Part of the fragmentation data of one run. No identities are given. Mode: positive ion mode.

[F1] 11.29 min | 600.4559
{"peakList": [[121.1002, 51], [169.0924, 60], [205.1085, 51], [266.2747, 41], [343.1924, 43], [360.6661, 51], [427.1284, 51], [438.2846, 51], [442.3474, 42], [466.2978, 39], [476.4095, 41], [496.3693, 43], [532.0929, 38], [532.4697, 999], [532.5894, 44], [533.4678, 448], [533.5502, 38], [534.4744, 129], [536.5547, 53], [557.4991, 42], [559.5427, 37], [581.0753, 45]]}

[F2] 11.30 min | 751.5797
{"peakList": [[195.0014, 68], [239.2317, 69], [253.0676, 142], [274.1411, 95], [283.2522, 68], [284.1261, 103], [292.1559, 133], [302.1345, 77], [320.1484, 999], [321.1530, 178], [332.1900, 77], [338.1580, 193], [479.2862, 68], [481.3643, 67], [532.4656, 68], [667.5284, 67], [688.5038, 107], [689.5146, 88], [709.5042, 68], [747.5010, 69], [748.5156, 210], [749.5349, 91]]}

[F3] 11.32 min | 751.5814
{"peakList": [[104.0453, 61], [117.0956, 60], [173.0634, 60], [209.0818, 74], [251.0836, 72], [252.8344, 56], [253.0731, 82], [256.1337, 124], [274.1457, 113], [275.1454, 77], [284.1337, 85], [292.1553, 83], [293.1578, 74], [302.1402, 170], [320.1477, 999], [321.1518, 223], [338.1568, 238], [437.3277, 55], [450.2836, 127], [457.8709, 54], [688.4953, 70], [748.5267, 160]]}

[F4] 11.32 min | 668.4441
{"peakList": [[91.0513, 72], [161.1109, 79], [179.0657, 76], [221.7427, 74], [229.0905, 71], [283.2626, 97], [287.2507, 68], [403.0731, 68], [406.4846, 67], [437.3319, 84], [475.2818, 68], [481.2420, 90], [504.3194, 85], [532.4045, 74], [532.4704, 999], [532.5670, 78], [533.4708, 424], [534.4722, 140], [629.3704, 67], [629.4128, 106], [665.4897, 121], [665.6891, 62]]}

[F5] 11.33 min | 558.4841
{"peakList": [[100.0771, 88], [125.0274, 74], [131.0712, 84], [132.0996, 70], [156.9469, 84], [169.0506, 96], [226.1810, 66], [236.2370, 88], [253.8719, 83], [264.2668, 78], [265.2761, 70], [266.2807, 69], [283.2618, 70], [315.1496, 78], [325.1870, 71], [334.7486, 66], [397.8654, 77], [423.3768, 83], [449.2908, 77], [533.2160, 113], [552.3891, 77], [558.4824, 999]]}

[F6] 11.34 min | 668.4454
{"peakList": [[97.0968, 71], [151.0905, 67], [165.0862, 67], [199.2096, 65], [207.0629, 82], [249.0427, 74], [253.1376, 60], [265.1498, 74], [299.2218, 77], [303.1754, 60], [309.2769, 59], [413.2735, 58], [480.9322, 65], [487.3308, 62], [513.2505, 59], [532.4715, 999], [533.4747, 235], [608.3852, 83], [629.3641, 156], [629.4130, 70], [631.5035, 59], [665.4370, 74]]}

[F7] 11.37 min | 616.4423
{"peakList": [[96.0439, 131], [116.0888, 108], [133.0849, 110], [167.0485, 112], [197.8064, 101], [203.0663, 96], [247.2078, 147], [251.9372, 87], [264.2706, 93], [270.2366, 93], [353.7863, 93], [376.8654, 94], [401.0678, 86], [415.2521, 87], [450.2375, 98], [469.3584, 94], [475.3952, 196], [534.4700, 86], [558.4836, 999], [559.4854, 721], [560.4897, 120], [613.4707, 96]]}

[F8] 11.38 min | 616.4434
{"peakList": [[80.9469, 114], [82.9481, 64], [85.0276, 73], [89.0630, 92], [93.0692, 75], [133.0856, 71], [138.0532, 71], [217.1988, 59], [235.1720, 75], [264.2646, 65], [284.2592, 69], [352.8189, 72], [467.2466, 71], [470.3585, 60], [520.5139, 59], [553.3480, 71], [558.3815, 64], [558.4832, 999], [558.5720, 64], [559.4903, 352], [560.5717, 73], [561.4908, 81]]}

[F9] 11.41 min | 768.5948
{"peakList": [[135.1211, 110], [146.9867, 99], [158.9630, 99], [165.1065, 99], [166.0965, 117], [178.8553, 97], [184.0737, 355], [225.0773, 110], [337.6644, 111], [409.2581, 113], [421.2593, 117], [452.3444, 101], [479.3112, 103], [514.2911, 101], [532.4698, 120], [558.4876, 131], [602.5055, 103], [667.5048, 110], [669.5247, 111], [693.5097, 108], [699.4930, 170], [768.5925, 999]]}

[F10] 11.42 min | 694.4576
{"peakList": [[86.0939, 138], [107.0883, 152], [155.1763, 113], [155.9150, 115], [159.9746, 131], [184.1282, 166], [200.1730, 150], [251.1299, 113], [310.2808, 127], [311.1460, 134], [333.1899, 143], [441.0221, 120], [449.4193, 127], [450.4355, 127], [457.2493, 124], [495.2969, 136], [501.2206, 127], [531.6149, 124], [558.4831, 999], [559.4814, 272], [560.4991, 190], [692.4653, 117]]}

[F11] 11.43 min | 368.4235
{"peakList": [[109.1034, 94], [134.1040, 114], [137.0784, 112], [159.1159, 129], [160.0878, 99], [177.1288, 61], [189.1262, 90], [213.1075, 112], [214.1390, 118], [224.1317, 94], [232.8907, 42], [260.1048, 86], [271.1685, 79], [284.1489, 132], [299.1253, 44], [312.1921, 55], [329.2141, 120], [343.1364, 127], [351.2555, 50], [366.3046, 63], [368.4245, 999]]}

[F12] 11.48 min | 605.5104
{"peakList": [[133.0656, 80], [229.1836, 67], [233.1520, 86], [239.2376, 78], [266.2581, 109], [273.2219, 80], [280.8748, 94], [282.3059, 81], [298.1569, 87], [305.2385, 69], [306.2848, 103], [323.2532, 393], [324.2631, 129], [410.8526, 77], [438.0220, 77], [496.3023, 66], [575.2385, 104], [586.5021, 69], [590.5143, 67], [602.5349, 66], [603.3862, 120], [605.5110, 999]]}

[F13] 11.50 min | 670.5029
{"peakList": [[97.0990, 33], [145.0869, 40], [157.0618, 35], [188.1152, 31], [203.1253, 31], [217.8293, 33], [239.0880, 88], [252.2501, 39], [254.2526, 32], [276.1248, 46], [277.1231, 51], [278.1301, 37], [280.2642, 60], [308.2530, 34], [446.2514, 87], [532.4686, 45], [534.4555, 34], [558.3782, 127], [558.4852, 72], [559.3800, 93], [559.4723, 36], [670.5023, 999]]}

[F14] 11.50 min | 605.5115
{"peakList": [[90.9793, 129], [151.0395, 108], [156.8974, 104], [164.9205, 98], [170.1954, 108], [176.1147, 121], [199.1735, 106], [200.1172, 161], [239.2348, 98], [241.0986, 110], [262.2548, 112], [274.2912, 94], [305.2390, 192], [323.2511, 535], [324.2594, 233], [437.2906, 106], [471.5193, 143], [488.3592, 116], [517.7062, 112], [534.4816, 92], [590.5248, 112], [605.5135, 999]]}

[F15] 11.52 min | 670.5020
{"peakList": [[121.0723, 34], [202.1301, 33], [204.1381, 51], [205.1389, 32], [239.0924, 56], [245.2026, 39], [255.2425, 35], [277.1344, 51], [278.1285, 40], [280.2650, 65], [329.2437, 32], [334.1292, 50], [427.2901, 34], [428.2518, 41], [428.2846, 47], [446.2473, 162], [532.4771, 38], [558.3760, 259], [559.3801, 97], [595.5010, 33], [668.6367, 35], [670.5008, 999]]}

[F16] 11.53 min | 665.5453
{"peakList": [[121.0631, 233], [147.1148, 100], [168.1064, 67], [174.1277, 150], [175.1309, 73], [193.1404, 70], [202.1247, 147], [204.1393, 462], [205.1387, 216], [226.9482, 89], [238.9151, 63], [239.9763, 78], [248.1284, 198], [266.1364, 121], [276.1223, 999], [277.1256, 244], [294.1359, 298], [627.5027, 75], [628.5060, 108], [662.5255, 90], [662.5829, 84], [663.4329, 77]]}

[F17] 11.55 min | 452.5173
{"peakList": [[98.9904, 136], [110.0587, 134], [153.0541, 102], [158.9657, 100], [161.9673, 115], [171.9997, 110], [181.9929, 87], [206.0060, 74], [216.9146, 87], [221.1392, 123], [229.2649, 117], [256.3040, 62], [258.3193, 106], [309.1862, 119], [317.2390, 91], [338.7177, 76], [361.1680, 100], [390.2263, 85], [404.1752, 115], [450.2364, 129], [450.3981, 68], [452.5199, 999]]}

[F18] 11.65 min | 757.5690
{"peakList": [[86.0961, 103], [117.0873, 96], [124.9984, 110], [181.0506, 93], [184.0730, 999], [185.0790, 166], [195.9717, 107], [196.9552, 128], [221.1398, 93], [226.9507, 112], [253.0676, 189], [264.2710, 105], [355.0667, 91], [438.2729, 98], [515.4118, 95], [646.4620, 98], [669.4914, 95], [687.4957, 213], [744.3805, 96], [749.1011, 105], [755.7098, 122], [757.5720, 272]]}

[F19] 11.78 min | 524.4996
{"peakList": [[45.9609, 60], [135.1211, 86], [136.1258, 122], [191.7997, 77], [236.2428, 60], [238.2572, 66], [239.2650, 124], [241.2585, 85], [250.1355, 116], [250.2523, 999], [251.2548, 419], [256.2528, 105], [256.2751, 62], [264.2667, 214], [265.2794, 98], [266.2708, 103], [267.1668, 51], [268.2609, 289], [269.2699, 150], [270.2690, 47], [282.2774, 83], [506.4814, 98]]}

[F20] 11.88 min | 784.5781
{"peakList": [[86.0942, 101], [110.0234, 60], [126.0032, 86], [146.9776, 93], [177.1637, 71], [184.0737, 999], [185.0816, 112], [202.1511, 112], [270.1098, 82], [299.2466, 93], [332.1287, 69], [577.5237, 69], [599.5054, 53], [600.4841, 102], [601.5417, 59], [641.5507, 71], [656.4951, 61], [758.1210, 65], [781.5503, 73], [782.4620, 67], [782.5726, 128], [784.5730, 78]]}

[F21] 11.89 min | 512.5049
{"peakList": [[103.0967, 244], [137.1300, 89], [181.0826, 146], [212.0909, 106], [215.1794, 109], [226.2503, 92], [228.2281, 146], [236.2404, 98], [252.8347, 144], [255.2871, 126], [266.2846, 121], [282.2697, 66], [285.2944, 258], [294.1857, 135], [327.3387, 77], [334.6513, 103], [476.4794, 135], [494.4892, 69], [494.5600, 149], [507.5842, 92], [509.5510, 999], [510.5545, 362]]}

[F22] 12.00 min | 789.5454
{"peakList": [[73.0947, 120], [81.9868, 105], [109.1015, 114], [137.1741, 114], [147.9962, 114], [150.1003, 125], [184.0740, 999], [185.0820, 232], [235.0928, 121], [261.2544, 116], [279.0863, 161], [297.1009, 177], [313.1664, 114], [353.1661, 114], [463.2677, 105], [467.2769, 120], [491.0071, 108], [493.7729, 108], [677.4248, 127], [774.2365, 149], [786.6106, 133], [789.5529, 902]]}

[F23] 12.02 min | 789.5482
{"peakList": [[159.1086, 85], [184.0754, 839], [185.0732, 105], [235.0925, 236], [251.0956, 91], [279.0884, 162], [292.8705, 109], [297.0952, 87], [353.1697, 122], [358.1558, 88], [375.2619, 78], [376.1250, 89], [498.8919, 88], [499.3849, 80], [547.3272, 84], [597.4423, 91], [647.5247, 87], [693.6152, 82], [729.5187, 101], [786.5908, 201], [787.5803, 154], [789.5443, 999]]}

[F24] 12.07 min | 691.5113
{"peakList": [[121.1047, 113], [153.0814, 158], [184.8928, 118], [215.1618, 104], [223.0622, 111], [233.0279, 118], [237.1272, 107], [241.0647, 151], [243.0782, 183], [283.2708, 102], [334.3021, 129], [450.2553, 102], [469.2560, 102], [503.4185, 120], [512.5449, 107], [523.3119, 109], [577.3732, 122], [579.3795, 321], [580.3873, 165], [654.4489, 122], [689.4988, 421], [691.5127, 999]]}

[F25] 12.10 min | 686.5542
{"peakList": [[115.1059, 157], [117.0677, 143], [169.0468, 250], [179.0392, 148], [179.0711, 316], [184.8144, 141], [195.0638, 141], [197.0825, 225], [219.2574, 139], [221.0456, 510], [223.0584, 266], [240.0626, 416], [241.0729, 999], [295.1247, 141], [297.1306, 296], [315.1388, 303], [465.2467, 191], [499.4566, 146], [577.3749, 339], [683.5627, 325], [684.5172, 237], [684.5833, 207]]}

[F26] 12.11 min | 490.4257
{"peakList": [[68.0555, 104], [107.9584, 123], [111.1203, 134], [137.0973, 117], [138.9118, 102], [149.0948, 311], [153.0907, 186], [165.0926, 180], [166.0918, 132], [175.1104, 127], [179.1057, 119], [180.9567, 125], [198.9939, 113], [199.9823, 107], [207.1015, 999], [208.1080, 366], [251.0518, 192], [279.1920, 109], [363.1886, 107], [432.3867, 109], [473.5113, 123], [487.3393, 123]]}

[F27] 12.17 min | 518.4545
{"peakList": [[80.9479, 387], [119.0937, 432], [129.9880, 450], [139.0733, 369], [158.9632, 513], [165.0480, 594], [165.0991, 504], [175.0319, 432], [176.0670, 603], [177.0708, 414], [198.0162, 594], [213.1020, 810], [216.9193, 423], [296.9259, 378], [342.8018, 540], [409.2907, 396], [432.2291, 504], [449.2375, 864], [450.2370, 999], [498.4657, 441], [515.3923, 405], [516.3568, 720]]}

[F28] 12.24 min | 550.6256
{"peakList": [[107.0883, 113], [129.0896, 100], [134.0141, 113], [135.0045, 93], [136.1025, 135], [140.8982, 93], [158.9642, 109], [163.9667, 107], [184.8868, 98], [191.0240, 95], [255.2417, 126], [283.2702, 122], [288.2842, 98], [298.3041, 161], [299.3418, 124], [300.9260, 95], [311.2912, 158], [354.1898, 95], [426.4906, 98], [481.4153, 98], [508.5412, 98], [550.6266, 999]]}

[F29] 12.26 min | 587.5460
{"peakList": [[80.9496, 69], [90.9791, 69], [117.0932, 114], [158.9605, 144], [163.0339, 70], [173.9840, 83], [188.9964, 73], [216.9278, 83], [220.2176, 83], [232.0633, 82], [234.2153, 82], [255.9919, 95], [280.9545, 77], [317.8691, 91], [332.8163, 77], [342.1502, 85], [384.0421, 78], [449.2440, 98], [498.3143, 85], [584.6158, 78], [585.5053, 71], [587.5456, 999]]}

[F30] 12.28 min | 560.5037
{"peakList": [[96.9207, 109], [105.0025, 109], [121.0651, 120], [134.9988, 110], [149.0280, 98], [176.0670, 121], [177.0629, 116], [209.1162, 118], [216.9204, 98], [227.9545, 127], [231.0684, 103], [238.2486, 133], [264.2703, 98], [274.9662, 105], [276.8913, 110], [293.9023, 121], [295.8955, 98], [296.3303, 107], [297.1864, 105], [333.1287, 121], [558.5410, 116], [560.5027, 999]]}

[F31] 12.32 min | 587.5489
{"peakList": [[135.0821, 96], [165.0022, 116], [165.0889, 107], [175.0953, 109], [176.0653, 102], [184.8982, 116], [211.0498, 114], [212.0444, 123], [218.9128, 105], [226.9474, 109], [230.0967, 109], [270.9008, 102], [274.8940, 130], [311.2979, 103], [356.1351, 111], [374.2503, 98], [449.2326, 246], [450.2475, 145], [459.2718, 107], [532.4871, 112], [585.4399, 339], [587.5485, 999]]}

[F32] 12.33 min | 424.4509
{"peakList": [[87.9765, 118], [98.9865, 95], [105.0026, 103], [133.0979, 116], [138.9071, 95], [147.0112, 148], [152.9609, 101], [162.9835, 116], [172.1251, 101], [172.1903, 129], [187.8535, 137], [195.9742, 114], [200.1960, 105], [200.2325, 126], [233.0279, 131], [242.8488, 95], [253.1444, 107], [253.9325, 105], [298.3496, 112], [299.2189, 127], [324.3207, 103], [424.4506, 999]]}

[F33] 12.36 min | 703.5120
{"peakList": [[177.1107, 119], [184.0699, 286], [192.1279, 161], [221.9176, 117], [232.8852, 123], [235.0685, 117], [308.7986, 119], [367.1392, 119], [449.2370, 307], [450.2805, 138], [455.0003, 142], [472.3614, 121], [477.4341, 125], [479.2586, 247], [524.6267, 144], [560.5097, 146], [592.3870, 119], [605.4675, 132], [641.4847, 123], [665.1921, 150], [690.8076, 130], [703.5100, 999]]}

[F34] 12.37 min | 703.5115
{"peakList": [[132.9857, 58], [134.9974, 40], [163.0700, 40], [165.0739, 44], [184.0707, 135], [198.8617, 52], [249.9351, 46], [254.0745, 48], [289.1579, 43], [310.1348, 42], [325.2073, 44], [406.9303, 49], [421.2169, 41], [449.2423, 40], [450.2429, 43], [462.2872, 49], [479.2636, 127], [560.5067, 76], [591.3885, 177], [592.3904, 124], [592.4494, 41], [703.5123, 999]]}

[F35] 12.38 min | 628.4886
{"peakList": [[101.0982, 71], [115.0882, 77], [123.0904, 75], [174.0580, 72], [226.9626, 74], [234.0214, 110], [239.2289, 74], [244.9383, 72], [275.1673, 80], [323.1514, 76], [353.2975, 70], [365.3094, 95], [390.9671, 83], [396.2068, 85], [401.3396, 70], [560.5009, 999], [561.3692, 84], [561.5036, 497], [562.5023, 107], [586.4841, 70], [626.4102, 68], [626.5470, 76]]}

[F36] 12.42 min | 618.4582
{"peakList": [[80.9475, 141], [82.9472, 107], [144.1330, 77], [255.2518, 80], [265.1468, 67], [297.3029, 77], [355.4073, 96], [374.2961, 67], [393.2085, 76], [446.3782, 79], [548.5150, 68], [559.1755, 70], [560.5002, 999], [561.5073, 356], [561.5736, 74], [561.5865, 119], [562.5252, 187], [615.5804, 288], [615.6985, 79], [616.4547, 68], [616.5045, 119], [616.5761, 142]]}

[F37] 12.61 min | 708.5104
{"peakList": [[176.0726, 69], [383.1400, 105], [439.1937, 144], [495.2651, 717], [496.2655, 223], [497.2707, 77], [508.9555, 73], [551.3290, 902], [552.3322, 218], [553.3421, 110], [607.3911, 999], [608.3943, 489], [609.3984, 75], [639.5020, 80], [663.4551, 919], [664.4543, 351], [664.5416, 121], [665.4639, 106], [704.5077, 77], [705.5175, 82], [706.5417, 79], [708.5062, 85]]}

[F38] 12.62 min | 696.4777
{"peakList": [[117.0678, 49], [148.0108, 47], [163.0751, 48], [181.0486, 84], [207.0620, 86], [209.0828, 164], [235.0645, 68], [253.0717, 296], [254.1006, 51], [254.1355, 48], [282.1394, 48], [310.1432, 60], [339.9926, 64], [383.3268, 47], [495.2688, 60], [551.3371, 59], [560.5007, 999], [561.5066, 350], [562.5093, 95], [607.3904, 80], [663.4518, 50], [666.4544, 62]]}

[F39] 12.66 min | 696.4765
{"peakList": [[115.0803, 38], [135.1191, 51], [160.0304, 46], [162.0434, 37], [163.0851, 39], [200.1172, 58], [253.0735, 67], [309.1357, 64], [326.2389, 37], [327.1551, 46], [406.1844, 37], [439.1966, 37], [495.2643, 68], [551.3245, 80], [552.3316, 61], [560.5013, 999], [560.5783, 45], [561.5005, 260], [562.5106, 134], [578.4142, 39], [607.3898, 43], [664.4533, 54]]}

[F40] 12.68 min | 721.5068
{"peakList": [[184.0720, 126], [303.0133, 114], [361.2628, 104], [412.8419, 110], [447.2821, 110], [495.2634, 383], [531.9692, 106], [551.3286, 732], [552.3323, 405], [586.5054, 215], [602.5021, 128], [607.3918, 397], [608.4058, 136], [608.4844, 106], [648.2035, 118], [663.4544, 395], [663.5256, 106], [664.4680, 401], [682.5667, 120], [685.4345, 999], [719.4960, 110], [719.6186, 122]]}

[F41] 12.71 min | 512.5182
{"peakList": [[117.0204, 96], [138.1421, 69], [195.9686, 81], [217.8058, 58], [263.9734, 65], [265.9018, 48], [268.3092, 69], [277.0041, 63], [281.9891, 106], [283.1687, 77], [415.1070, 82], [460.5166, 113], [492.9430, 69], [493.5876, 93], [509.5372, 74], [509.5839, 72], [510.5595, 72], [512.5185, 999]]}

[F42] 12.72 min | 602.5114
{"peakList": [[88.0697, 30], [95.0976, 31], [236.9894, 34], [262.2482, 30], [264.2770, 59], [265.2525, 56], [278.2560, 31], [280.2592, 33], [303.2659, 32], [482.0449, 30], [484.5621, 37], [502.4975, 49], [508.7712, 33], [520.4984, 45], [542.4857, 198], [543.2707, 37], [543.4960, 78], [544.5038, 30], [554.7753, 37], [584.5017, 29], [599.5341, 31], [602.5123, 999]]}

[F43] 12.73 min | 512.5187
{"peakList": [[142.8781, 52], [146.9075, 80], [187.0044, 74], [192.1802, 94], [217.0788, 78], [218.9161, 57], [226.9503, 68], [254.2842, 66], [256.2661, 82], [277.1198, 75], [282.2661, 94], [317.7528, 69], [358.1373, 84], [370.1314, 63], [449.2770, 53], [458.1519, 65], [492.5545, 52], [502.1167, 44], [509.5515, 127], [510.4945, 60], [510.5569, 72], [512.5192, 999]]}

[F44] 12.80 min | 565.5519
{"peakList": [[90.9776, 198], [121.1309, 226], [134.0169, 190], [136.1123, 167], [158.9631, 187], [176.0699, 173], [209.1884, 215], [250.2483, 298], [262.2508, 999], [264.2686, 594], [265.2727, 204], [282.2826, 329], [310.3106, 237], [310.3482, 192], [315.1256, 181], [362.9160, 201], [398.3303, 201], [449.2461, 173], [561.5122, 167], [562.4993, 460], [563.5110, 195], [565.5500, 248]]}

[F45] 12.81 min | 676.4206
{"peakList": [[117.0893, 36], [216.9266, 39], [281.2552, 36], [337.2892, 38], [398.3938, 36], [423.3163, 42], [439.2075, 244], [439.2641, 44], [495.2659, 849], [495.3242, 41], [496.2682, 46], [551.3284, 999], [552.3286, 110], [559.8910, 36], [560.4999, 241], [561.5009, 126], [562.5140, 74], [591.4334, 36], [607.3900, 852], [608.3987, 67], [663.4563, 418], [664.4679, 68]]}

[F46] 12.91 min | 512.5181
{"peakList": [[90.9756, 41], [104.0090, 41], [106.9529, 35], [146.0920, 37], [160.0330, 41], [184.9929, 39], [190.0201, 41], [196.8658, 36], [218.9251, 33], [226.9955, 39], [244.2605, 40], [329.2368, 32], [337.1031, 39], [340.9940, 39], [367.9283, 42], [377.2214, 34], [430.3475, 33], [449.2386, 32], [450.2251, 33], [467.1614, 33], [509.5322, 48], [512.5182, 999]]}

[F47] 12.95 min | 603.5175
{"peakList": [[124.8634, 197], [148.0110, 190], [152.1460, 197], [190.0179, 208], [218.9372, 193], [236.1063, 222], [262.2500, 229], [264.2776, 229], [267.1160, 190], [280.2591, 229], [310.3172, 236], [322.2409, 226], [332.8432, 236], [402.8109, 200], [439.0849, 208], [465.2434, 215], [475.2484, 218], [502.4965, 208], [542.4958, 566], [543.4903, 286], [593.8444, 200], [603.5126, 999]]}

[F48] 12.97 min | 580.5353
{"peakList": [[121.1028, 81], [133.0890, 91], [135.1216, 95], [176.0668, 82], [216.9244, 120], [218.9302, 105], [230.0126, 78], [253.9267, 81], [256.2614, 91], [258.8283, 88], [264.2676, 999], [265.2791, 238], [266.2718, 78], [267.2687, 86], [282.3101, 78], [300.8033, 92], [325.2886, 88], [337.9800, 82], [378.2225, 91], [458.2422, 93], [520.5624, 82], [578.6686, 126]]}

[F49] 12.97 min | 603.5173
{"peakList": [[97.0776, 851], [135.0031, 691], [139.1080, 765], [160.0457, 777], [162.0538, 888], [166.0972, 728], [181.0801, 777], [191.1541, 888], [208.8869, 999], [228.1443, 715], [256.8174, 728], [266.2557, 814], [285.2738, 691], [311.8704, 925], [332.0240, 863], [365.3214, 851], [397.1812, 703], [399.0176, 740], [449.2326, 703], [454.8527, 765], [542.4885, 802], [601.4812, 975]]}

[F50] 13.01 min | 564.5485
{"peakList": [[55.0732, 60], [90.9811, 66], [147.0158, 95], [156.9868, 53], [158.9624, 58], [180.9538, 51], [206.8914, 53], [216.0094, 53], [226.9541, 58], [228.1195, 54], [232.0726, 49], [264.2601, 84], [282.2748, 150], [295.8933, 80], [310.3081, 129], [327.3296, 55], [428.2378, 58], [449.2470, 47], [550.7321, 47], [562.4188, 47], [562.5150, 71], [564.5483, 999]]}

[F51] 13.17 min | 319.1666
{"peakList": [[107.0623, 112], [124.0870, 118], [147.1197, 118], [149.1107, 118], [164.9308, 107], [176.0804, 111], [182.0789, 103], [184.8890, 195], [186.1193, 114], [198.0809, 121], [200.1144, 128], [202.8996, 105], [212.1112, 191], [213.1129, 371], [233.1766, 105], [237.1197, 132], [238.1170, 195], [249.1091, 111], [262.1187, 178], [278.1382, 284], [302.1385, 102], [319.1662, 999]]}

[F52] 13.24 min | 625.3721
{"peakList": [[108.0927, 131], [115.0866, 129], [138.0766, 91], [144.0686, 84], [168.0705, 101], [216.9243, 101], [224.0169, 85], [226.9502, 261], [252.2735, 97], [253.2708, 134], [264.2673, 999], [265.2679, 219], [282.2788, 142], [314.1275, 82], [354.8973, 105], [363.0558, 92], [488.0778, 81], [504.5293, 82], [520.5593, 88], [547.8068, 87], [607.5430, 91], [622.0240, 179]]}

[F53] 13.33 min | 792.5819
{"peakList": [[86.0978, 169], [100.0912, 140], [111.1165, 145], [146.9774, 195], [158.9658, 151], [183.8616, 140], [184.0740, 999], [185.0714, 149], [195.0041, 162], [224.0845, 142], [257.1833, 145], [266.2551, 160], [267.2616, 138], [339.2905, 263], [542.0249, 149], [599.1835, 134], [604.5402, 245], [605.5466, 449], [606.5537, 519], [733.5300, 199], [737.5232, 145], [744.1133, 140]]}

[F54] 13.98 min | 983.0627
{"peakList": [[175.0320, 87], [184.0692, 107], [231.0564, 54], [233.0793, 58], [325.1050, 73], [383.0422, 54], [566.8167, 62], [586.8395, 55], [655.6133, 72], [681.6654, 62], [708.4050, 55], [715.0022, 52], [752.5474, 92], [761.8080, 54], [899.8588, 63], [915.2072, 61], [922.0079, 999], [922.0922, 58], [923.0185, 344], [923.3922, 56], [924.0020, 67], [926.8930, 55]]}

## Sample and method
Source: Homo sapiens
Instrument: maXis
Material: sputum
Method: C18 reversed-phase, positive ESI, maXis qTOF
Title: Cross Sectional CF Sputum Samples
Repository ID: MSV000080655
